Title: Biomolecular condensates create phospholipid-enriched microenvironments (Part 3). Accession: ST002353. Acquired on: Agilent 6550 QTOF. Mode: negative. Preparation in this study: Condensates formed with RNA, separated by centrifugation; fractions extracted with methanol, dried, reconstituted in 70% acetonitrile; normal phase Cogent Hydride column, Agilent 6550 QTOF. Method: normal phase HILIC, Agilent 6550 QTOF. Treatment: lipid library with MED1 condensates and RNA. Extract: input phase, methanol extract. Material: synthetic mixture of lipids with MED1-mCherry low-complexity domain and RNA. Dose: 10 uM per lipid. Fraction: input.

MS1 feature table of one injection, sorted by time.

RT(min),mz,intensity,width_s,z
26.22,355.024,1.2e4,98,-
26.22,287.029,1.1e4,29,-
26.23,213.186,1.1e4,86,-
26.27,120.035,1.5e4,167,-
26.30,279.031,2.2e4,146,-
26.30,129.056,1.2e4,82,-
26.33,178.999,1.0e4,8,-
26.37,628.139,1.3e4,112,-
26.37,115.040,1.0e4,84,-
26.40,407.089,9.3e3,60,-
26.45,132.014,1.3e4,54,-
26.45,290.032,1.1e4,12,-
26.48,188.025,1.2e4,76,-
26.48,241.217,1.0e4,79,-
26.50,61.018,9.7e3,7,-
26.52,935.200,2.0e4,188,-
26.53,351.020,1.0e4,8,-
26.57,308.999,1.5e4,175,-
26.58,309.035,1.7e4,178,-
26.61,419.109,1.3e4,133,-
26.61,290.036,1.2e4,12,-
26.61,223.013,1.1e4,13,-
26.61,649.118,1.1e4,5,-
26.61,393.010,1.1e4,71,-
26.61,406.095,1.0e4,69,-
26.63,199.170,1.6e4,184,-
26.63,212.982,1.5e4,152,-
26.70,129.020,1.6e4,182,-
26.73,72.993,1.2e4,95,-
26.73,275.056,1.1e4,88,-
26.73,153.010,1.1e4,15,-
26.76,387.083,1.0e4,10,-
26.81,351.046,1.3e4,7,-
26.85,139.999,1.0e4,15,-
26.86,231.050,1.2e4,70,-
26.91,129.056,1.2e4,20,-
26.91,376.987,1.1e4,116,-
26.93,309.170,1.5e4,167,-
26.93,159.066,1.3e4,107,-
26.95,177.017,2.6e4,181,-
